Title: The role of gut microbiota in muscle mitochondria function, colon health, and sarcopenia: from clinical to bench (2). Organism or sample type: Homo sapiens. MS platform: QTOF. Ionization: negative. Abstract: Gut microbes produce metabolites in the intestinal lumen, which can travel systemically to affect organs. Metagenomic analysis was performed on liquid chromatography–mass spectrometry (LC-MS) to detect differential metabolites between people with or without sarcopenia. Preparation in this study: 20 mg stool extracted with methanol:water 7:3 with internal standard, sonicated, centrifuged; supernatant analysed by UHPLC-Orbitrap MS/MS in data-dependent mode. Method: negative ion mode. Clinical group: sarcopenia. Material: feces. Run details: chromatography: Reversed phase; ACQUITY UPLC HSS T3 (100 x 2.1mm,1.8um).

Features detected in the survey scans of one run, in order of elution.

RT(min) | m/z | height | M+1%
4.08 | 146.026 | 4.7e2 | -
4.08 | 375.097 | 4.7e2 | -
4.08 | 335.104 | 4.0e2 | -
4.08 | 435.082 | 3.6e2 | -
4.08 | 365.030 | 3.4e2 | -
4.08 | 484.099 | 3.4e2 | -
4.08 | 162.056 | 3.3e2 | -
4.08 | 468.105 | 3.1e2 | -
4.08 | 72.994 | 2.9e2 | -
4.08 | 566.155 | 2.9e2 | -
4.08 | 191.046 | 9.2e2 | -
4.08 | 186.056 | 8.7e2 | -
4.08 | 324.015 | 7.3e2 | -
4.08 | 142.066 | 7.1e2 | -
4.08 | 186.113 | 5.8e2 | -
4.08 | 172.040 | 5.6e2 | -
4.08 | 160.040 | 4.6e2 | -
4.08 | 380.902 | 4.5e2 | -
4.08 | 286.070 | 3.6e2 | -
4.08 | 429.195 | 3.4e2 | -
4.09 | 193.050 | 6.0e2 | -
4.09 | 262.025 | 4.9e2 | -
4.09 | 197.764 | 4.9e2 | -
4.10 | 567.313 | 4.1e2 | -
4.10 | 245.139 | 3.9e2 | -
4.11 | 241.145 | 1.0e3 | -
4.12 | 183.064 | 7.0e2 | -
4.12 | 259.050 | 6.8e2 | -
4.12 | 165.913 | 3.4e2 | -
4.14 | 389.124 | 7.1e2 | -
4.14 | 162.806 | 4.0e2 | -
4.16 | 283.097 | 4.7e2 | -
4.16 | 187.098 | 3.9e2 | -
4.16 | 239.107 | 3.8e2 | -
4.16 | 145.862 | 3.5e2 | -
4.16 | 113.989 | 3.1e2 | -
4.17 | 195.029 | 4.3e2 | -
4.18 | 220.846 | 5.2e2 | -
4.18 | 673.324 | 4.8e2 | -
4.18 | 170.884 | 4.3e2 | -
4.18 | 609.328 | 4.2e2 | -
4.18 | 254.949 | 3.4e2 | -
4.18 | 194.956 | 3.4e2 | -
4.18 | 203.886 | 3.3e2 | -
4.18 | 189.859 | 2.6e2 | -
4.18 | 363.940 | 2.5e2 | -
4.18 | 213.112 | 5.9e2 | -
4.18 | 217.851 | 4.4e2 | -
4.18 | 358.129 | 3.2e2 | -
4.18 | 173.013 | 3.0e2 | -
4.18 | 181.839 | 2.7e2 | -
4.19 | 222.831 | 5.4e2 | -
4.19 | 184.882 | 3.1e2 | -
4.20 | 299.128 | 4.7e2 | -
4.21 | 210.950 | 4.1e2 | -
4.21 | 1036.990 | 2.8e2 | -
4.22 | 331.118 | 9.6e2 | -
4.22 | 243.898 | 5.6e2 | -
4.22 | 187.861 | 4.8e2 | -
4.22 | 245.139 | 4.7e2 | -
4.22 | 301.143 | 4.6e2 | -
4.22 | 393.892 | 3.0e2 | -
4.23 | 225.927 | 1.1e3 | -
4.23 | 198.907 | 4.8e2 | -
4.23 | 119.947 | 4.1e2 | -
4.23 | 168.888 | 3.5e2 | -
4.23 | 363.180 | 4.9e2 | -
4.24 | 138.020 | 4.7e2 | -
4.24 | 333.135 | 3.6e2 | -
4.24 | 287.149 | 3.5e2 | -
4.24 | 343.141 | 3.3e2 | -
4.25 | 241.144 | 1.3e3 | -
4.25 | 184.878 | 2.9e2 | -
4.26 | 828.390 | 4.8e2 | -
4.26 | 201.025 | 3.7e2 | -
4.26 | 78.959 | 2.5e2 | -
4.27 | 183.064 | 8.6e2 | -
4.27 | 262.024 | 4.3e2 | -
4.27 | 229.144 | 3.5e2 | -
4.28 | 241.123 | 1.1e3 | -
4.28 | 259.049 | 8.8e2 | -
4.28 | 439.987 | 6.6e2 | -
4.28 | 400.100 | 6.3e2 | -
4.28 | 329.102 | 6.3e2 | -
4.28 | 477.961 | 6.1e2 | -
4.28 | 475.964 | 5.1e2 | -
4.28 | 392.098 | 4.1e2 | -
4.28 | 199.097 | 4.1e2 | -
4.28 | 349.916 | 3.1e2 | -
4.28 | 149.009 | 1.0e3 | -
4.28 | 351.099 | 1.0e3 | -
4.28 | 59.015 | 9.7e2 | -
4.28 | 313.950 | 6.9e2 | -
4.28 | 413.090 | 5.9e2 | -
4.28 | 337.106 | 4.2e2 | -
4.28 | 285.113 | 3.9e2 | -
4.28 | 373.082 | 3.6e2 | -
4.28 | 360.108 | 3.1e2 | -
4.29 | 273.043 | 1.3e3 | -
4.29 | 293.900 | 3.5e2 | -
